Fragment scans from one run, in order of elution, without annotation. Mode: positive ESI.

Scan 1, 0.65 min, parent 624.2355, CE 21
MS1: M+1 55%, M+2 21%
-----
mz=82.0629 int=18
mz=221.0845 int=37
mz=225.0429 int=24
mz=239.0948 int=39
mz=247.8606 int=22
mz=295.1031 int=43
mz=514.0771 int=22
mz=551.7953 int=21
mz=575.7699 int=24
mz=624.2385 int=100
-----

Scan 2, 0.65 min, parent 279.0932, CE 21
-----
mz=57.0700 int=15
mz=118.0736 int=7
mz=147.8799 int=7
mz=149.0234 int=100
mz=167.0340 int=24
mz=203.0855 int=39
mz=251.0712 int=12
mz=279.0932 int=47
-----

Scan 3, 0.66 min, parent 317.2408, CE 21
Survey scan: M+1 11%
-----
mz=73.0981 int=26
mz=102.1278 int=100
mz=118.1326 int=26
mz=173.2135 int=27
mz=223.1349 int=25
mz=312.2387 int=25
-----

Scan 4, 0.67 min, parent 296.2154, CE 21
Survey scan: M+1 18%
-----
mz=90.9767 int=21
mz=125.1074 int=17
mz=188.7770 int=7
mz=207.1856 int=41
mz=293.9328 int=6
mz=296.2155 int=100
-----

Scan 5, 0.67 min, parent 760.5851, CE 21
-----
mz=149.0449 int=33
mz=167.0551 int=27
mz=184.0740 int=33
mz=223.1465 int=19
mz=225.0430 int=29
mz=240.8286 int=21
mz=244.0377 int=19
mz=281.0517 int=32
mz=282.0525 int=22
mz=299.0614 int=100
mz=300.0630 int=40
mz=301.0591 int=54
mz=342.0176 int=25
mz=355.0704 int=49
mz=356.0706 int=23
mz=357.0666 int=32
mz=360.0282 int=24
mz=361.0279 int=39
mz=416.0372 int=26
mz=417.0342 int=59
mz=430.0888 int=39
mz=431.0898 int=26
mz=460.6957 int=19
mz=505.1063 int=37
mz=614.1669 int=23
mz=660.4741 int=20
mz=694.2346 int=20
mz=760.5818 int=24
-----

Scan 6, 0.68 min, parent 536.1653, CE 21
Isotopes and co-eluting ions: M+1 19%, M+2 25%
-----
mz=66.0797 int=21
mz=148.0889 int=27
mz=167.9695 int=19
mz=203.0857 int=100
mz=210.1949 int=22
mz=237.0902 int=24
mz=281.0518 int=24
mz=299.0621 int=64
mz=503.1091 int=29
mz=536.1657 int=53
-----

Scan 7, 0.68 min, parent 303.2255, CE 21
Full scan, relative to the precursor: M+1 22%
-----
mz=102.1280 int=49
mz=135.1572 int=15
mz=203.0858 int=100
-----

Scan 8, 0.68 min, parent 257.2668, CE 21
-----
mz=54.0219 int=8
mz=62.0651 int=8
mz=123.8999 int=10
mz=257.2666 int=100
-----

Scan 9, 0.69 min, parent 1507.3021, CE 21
-----
mz=196.6142 int=14
mz=200.4997 int=14
mz=201.2361 int=14
mz=201.5917 int=18
mz=203.0851 int=100
mz=220.0837 int=19
mz=325.4198 int=16
mz=535.5133 int=14
mz=652.5986 int=15
mz=992.6660 int=16
mz=994.3021 int=17
-----

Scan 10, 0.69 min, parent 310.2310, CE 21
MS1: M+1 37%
-----
mz=82.0550 int=18
mz=176.0653 int=17
mz=207.1859 int=59
mz=245.0615 int=19
mz=310.2306 int=100
-----

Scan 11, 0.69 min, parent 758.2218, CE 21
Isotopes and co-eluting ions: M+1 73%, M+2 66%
-----
mz=97.9023 int=2
mz=149.0450 int=8
mz=167.0553 int=5
mz=221.0848 int=5
mz=225.0431 int=8
mz=237.8684 int=3
mz=239.0949 int=5
mz=244.2963 int=2
mz=281.0511 int=14
mz=295.1022 int=4
mz=299.0619 int=36
mz=300.0625 int=3
mz=341.0182 int=4
mz=344.9762 int=4
mz=355.0703 int=12
mz=359.0284 int=17
mz=415.0364 int=16
mz=429.0883 int=14
mz=488.1109 int=2
mz=503.1082 int=9
mz=758.2216 int=100
-----

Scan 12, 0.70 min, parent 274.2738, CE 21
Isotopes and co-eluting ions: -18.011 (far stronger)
-----
mz=67.0335 int=12
mz=176.9323 int=14
mz=274.2742 int=100
-----

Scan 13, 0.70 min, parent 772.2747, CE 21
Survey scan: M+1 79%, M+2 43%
-----
mz=221.0850 int=84
mz=296.7051 int=37
mz=368.2582 int=36
mz=439.3359 int=34
mz=772.2722 int=100
-----

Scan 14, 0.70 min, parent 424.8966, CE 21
-----
mz=61.0816 int=14
mz=90.9766 int=15
mz=158.9642 int=64
mz=203.0852 int=100
mz=288.9207 int=14
mz=292.7624 int=14
mz=393.8980 int=16
mz=424.8986 int=19
-----

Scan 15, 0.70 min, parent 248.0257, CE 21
-----
mz=96.0889 int=14
mz=112.0818 int=13
mz=174.9729 int=18
mz=200.1492 int=14
mz=223.2006 int=15
mz=248.0252 int=100
-----

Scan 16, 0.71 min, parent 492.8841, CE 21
-----
mz=102.1277 int=100
mz=157.0681 int=6
mz=158.9639 int=10
mz=164.8219 int=6
mz=203.0850 int=55
mz=216.9177 int=7
mz=343.8260 int=7
mz=393.3221 int=7
-----

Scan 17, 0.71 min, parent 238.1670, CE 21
-----
mz=124.9827 int=7
mz=131.0855 int=23
mz=132.0891 int=17
mz=160.1164 int=7
mz=225.0431 int=8
mz=238.1668 int=100
-----

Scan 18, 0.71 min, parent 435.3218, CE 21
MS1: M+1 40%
-----
mz=63.9024 int=96
mz=108.1283 int=99
mz=219.8552 int=94
mz=238.2487 int=91
mz=278.9522 int=96
mz=329.3073 int=100
-----

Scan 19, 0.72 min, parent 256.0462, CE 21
-----
mz=70.9095 int=8
mz=122.9866 int=8
mz=194.0094 int=85
mz=203.0853 int=63
mz=256.0460 int=100
-----

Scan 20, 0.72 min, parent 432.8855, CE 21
-----
mz=86.0199 int=12
mz=98.9839 int=14
mz=102.9092 int=11
mz=159.9603 int=11
mz=203.0851 int=100
mz=316.0920 int=11
mz=432.8838 int=16
-----

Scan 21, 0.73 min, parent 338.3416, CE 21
-----
mz=86.0689 int=9
mz=137.1475 int=10
mz=179.1718 int=10
mz=200.2548 int=10
mz=218.8196 int=10
mz=255.9774 int=9
mz=256.2646 int=11
mz=270.1485 int=9
mz=313.7514 int=10
mz=338.3409 int=100
-----

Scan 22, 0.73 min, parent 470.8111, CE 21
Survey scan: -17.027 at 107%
-----
mz=88.9308 int=13
mz=203.0849 int=100
mz=205.2564 int=15
mz=284.9378 int=15
mz=458.4288 int=15
-----

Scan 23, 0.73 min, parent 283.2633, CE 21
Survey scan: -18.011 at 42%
-----
mz=72.9192 int=18
mz=81.9382 int=15
mz=104.8657 int=18
mz=149.8837 int=17
mz=187.1487 int=16
mz=202.0778 int=100
mz=244.7689 int=15
mz=283.2635 int=49
-----

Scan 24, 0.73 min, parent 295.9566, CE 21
-----
mz=90.9768 int=48
mz=125.1073 int=36
mz=202.0781 int=100
mz=203.0817 int=14
mz=207.1854 int=100
-----

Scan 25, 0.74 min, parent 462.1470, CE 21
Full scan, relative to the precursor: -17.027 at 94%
-----
mz=89.0002 int=14
mz=177.0922 int=14
mz=202.0777 int=100
mz=299.8432 int=15
mz=341.9674 int=16
mz=358.9875 int=15
-----

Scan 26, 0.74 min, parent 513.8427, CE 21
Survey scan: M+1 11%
-----
mz=129.0824 int=13
mz=140.1636 int=13
mz=142.9959 int=14
mz=202.0775 int=100
mz=203.0853 int=17
mz=233.2101 int=13
mz=368.9129 int=13
mz=408.7880 int=23
mz=482.3105 int=14
-----

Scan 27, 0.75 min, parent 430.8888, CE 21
-----
mz=54.9070 int=20
mz=65.9303 int=17
mz=71.9053 int=18
mz=98.9844 int=39
mz=158.9641 int=65
mz=197.9085 int=18
mz=202.0780 int=100
mz=202.2596 int=15
mz=203.0849 int=21
mz=208.9529 int=23
mz=318.6692 int=18
mz=369.3009 int=19
mz=430.8879 int=41
-----

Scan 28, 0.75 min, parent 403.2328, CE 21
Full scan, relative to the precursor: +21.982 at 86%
-----
mz=111.0410 int=14
mz=112.9373 int=13
mz=114.0126 int=12
mz=131.0755 int=14
mz=166.0541 int=14
mz=202.0777 int=100
mz=203.0844 int=18
-----

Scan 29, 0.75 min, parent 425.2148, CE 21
-----
mz=82.0572 int=14
mz=158.9641 int=56
mz=184.1214 int=13
mz=198.9290 int=14
mz=201.1965 int=13
mz=202.0777 int=100
mz=203.0834 int=22
mz=210.7978 int=14
mz=224.7679 int=13
mz=243.9470 int=15
mz=280.3162 int=17
mz=288.9215 int=16
mz=318.7926 int=33
mz=363.7908 int=27
mz=425.2148 int=60
-----

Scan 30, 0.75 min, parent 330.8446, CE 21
-----
mz=58.0032 int=15
mz=202.0777 int=100
mz=203.0853 int=20
mz=247.1155 int=18
mz=265.8734 int=15
mz=279.3024 int=14
mz=289.0477 int=14
mz=325.8598 int=17
mz=330.8447 int=21
-----

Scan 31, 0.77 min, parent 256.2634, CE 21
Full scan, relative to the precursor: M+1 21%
-----
mz=102.0187 int=1
mz=156.8733 int=1
mz=180.8170 int=1
mz=194.0091 int=11
mz=202.0773 int=7
mz=219.0487 int=1
mz=256.2631 int=100
-----

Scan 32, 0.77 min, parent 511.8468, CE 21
-----
mz=123.0905 int=14
mz=165.9054 int=15
mz=202.0774 int=100
mz=313.6899 int=14
-----

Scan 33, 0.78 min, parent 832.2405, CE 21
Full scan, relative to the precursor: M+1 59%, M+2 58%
-----
mz=149.0447 int=6
mz=191.1850 int=4
mz=194.9077 int=4
mz=221.0843 int=13
mz=225.0428 int=6
mz=239.0949 int=5
mz=281.0514 int=10
mz=299.0607 int=20
mz=355.0702 int=42
mz=359.0275 int=6
mz=415.0366 int=9
mz=429.0898 int=6
mz=447.8972 int=4
mz=503.1106 int=7
mz=556.7252 int=5
mz=645.1968 int=4
mz=832.2402 int=100
-----

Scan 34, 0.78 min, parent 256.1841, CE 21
-----
mz=179.8591 int=1
mz=194.0094 int=13
mz=256.1842 int=100
-----

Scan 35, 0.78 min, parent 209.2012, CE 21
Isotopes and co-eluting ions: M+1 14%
-----
mz=66.9748 int=2
mz=77.8990 int=2
mz=101.9095 int=2
mz=209.2012 int=100
-----

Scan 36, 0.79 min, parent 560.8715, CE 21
-----
mz=76.4427 int=71
mz=123.4465 int=74
mz=124.3389 int=70
mz=158.9639 int=100
mz=354.1096 int=65
mz=409.6650 int=77
-----

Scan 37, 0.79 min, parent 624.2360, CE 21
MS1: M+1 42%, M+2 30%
-----
mz=90.9505 int=28
mz=160.9393 int=32
mz=221.0843 int=42
mz=239.0957 int=57
mz=242.1443 int=29
mz=295.1025 int=33
mz=339.6611 int=26
mz=437.1981 int=26
mz=437.2372 int=28
mz=534.7949 int=30
mz=624.2354 int=100
-----

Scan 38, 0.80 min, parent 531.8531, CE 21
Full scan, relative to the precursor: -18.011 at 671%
-----
mz=90.0020 int=88
mz=113.0544 int=100
mz=121.0996 int=78
mz=159.8830 int=89
mz=187.8746 int=89
mz=261.0097 int=82
mz=448.3125 int=89
mz=496.6065 int=83
-----

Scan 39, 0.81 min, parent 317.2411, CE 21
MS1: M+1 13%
-----
mz=102.1278 int=39
mz=180.8947 int=11
mz=181.8709 int=11
mz=203.0854 int=100
mz=244.8631 int=9
mz=248.8237 int=11
-----

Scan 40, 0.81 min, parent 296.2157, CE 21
-----
mz=81.8722 int=5
mz=90.9767 int=15
mz=125.1074 int=17
mz=190.2456 int=5
mz=203.0853 int=46
mz=207.1854 int=44
mz=296.2153 int=100
-----

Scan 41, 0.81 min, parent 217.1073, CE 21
-----
mz=61.0434 int=5
mz=63.0727 int=5
mz=155.0703 int=20
mz=155.9228 int=6
mz=173.0813 int=18
mz=217.1063 int=100
-----

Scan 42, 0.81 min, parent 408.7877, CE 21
-----
mz=55.9032 int=15
mz=83.9261 int=15
mz=146.1117 int=17
mz=176.1141 int=16
mz=202.0006 int=19
mz=203.0854 int=100
mz=318.7910 int=27
-----

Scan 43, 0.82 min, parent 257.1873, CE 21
-----
mz=51.8950 int=8
mz=52.9330 int=9
mz=162.0809 int=9
mz=195.0130 int=12
mz=203.0853 int=49
mz=257.1881 int=100
-----

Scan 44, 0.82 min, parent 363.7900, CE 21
-----
mz=51.0200 int=86
mz=64.9053 int=79
mz=179.8705 int=84
mz=188.1684 int=97
mz=218.0729 int=100
mz=227.8733 int=86
-----

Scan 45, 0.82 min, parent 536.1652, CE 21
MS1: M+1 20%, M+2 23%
-----
mz=86.8651 int=22
mz=212.1696 int=19
mz=240.9402 int=18
mz=256.1692 int=22
mz=299.0616 int=45
mz=320.8506 int=23
mz=331.1606 int=22
mz=366.0987 int=20
mz=415.0349 int=31
mz=519.1380 int=22
mz=536.1640 int=100
-----

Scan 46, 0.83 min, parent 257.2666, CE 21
-----
mz=99.9832 int=6
mz=203.0856 int=39
mz=212.0081 int=7
mz=257.2668 int=100
-----

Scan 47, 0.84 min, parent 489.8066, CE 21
-----
mz=87.9494 int=14
mz=104.0446 int=17
mz=196.8295 int=13
mz=200.9503 int=14
mz=203.0855 int=100
mz=212.1198 int=14
mz=373.8350 int=16
mz=459.5398 int=15
mz=469.2896 int=15
-----

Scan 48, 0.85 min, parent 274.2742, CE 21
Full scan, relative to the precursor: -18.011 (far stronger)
-----
mz=53.9031 int=10
mz=65.6298 int=11
mz=73.3812 int=11
mz=99.4217 int=12
mz=100.5333 int=10
mz=102.4272 int=9
mz=109.7699 int=10
mz=164.2437 int=10
mz=172.3117 int=11
mz=274.2743 int=100
-----

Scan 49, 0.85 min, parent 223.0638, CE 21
-----
mz=80.8734 int=14
mz=80.9122 int=12
mz=122.8467 int=11
mz=149.0232 int=17
mz=206.1225 int=14
mz=207.0330 int=13
mz=223.0637 int=100
-----

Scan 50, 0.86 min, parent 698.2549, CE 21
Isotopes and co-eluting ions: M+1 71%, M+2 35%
-----
mz=142.8440 int=15
mz=179.1806 int=16
mz=221.0841 int=41
mz=222.7444 int=15
mz=225.0426 int=22
mz=239.0950 int=43
mz=295.1025 int=50
mz=299.0630 int=17
mz=369.1221 int=25
mz=383.3846 int=15
mz=640.8288 int=16
mz=698.2548 int=100
-----

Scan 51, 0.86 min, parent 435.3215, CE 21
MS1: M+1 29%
-----
mz=75.0872 int=13
mz=124.9992 int=15
mz=203.0853 int=100
mz=356.1957 int=12
-----

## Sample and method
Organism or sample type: Homo sapiens; human cytomegalovirus
Acquired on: Thermo Orbitrap Exploris 240
Time: 72 hours post infection
Method: positive mode, reversed phase C18
Treatment: HCMV infection with vehicle (water)
Strain: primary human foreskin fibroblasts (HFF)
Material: cultured primary fibroblast cells
Sample: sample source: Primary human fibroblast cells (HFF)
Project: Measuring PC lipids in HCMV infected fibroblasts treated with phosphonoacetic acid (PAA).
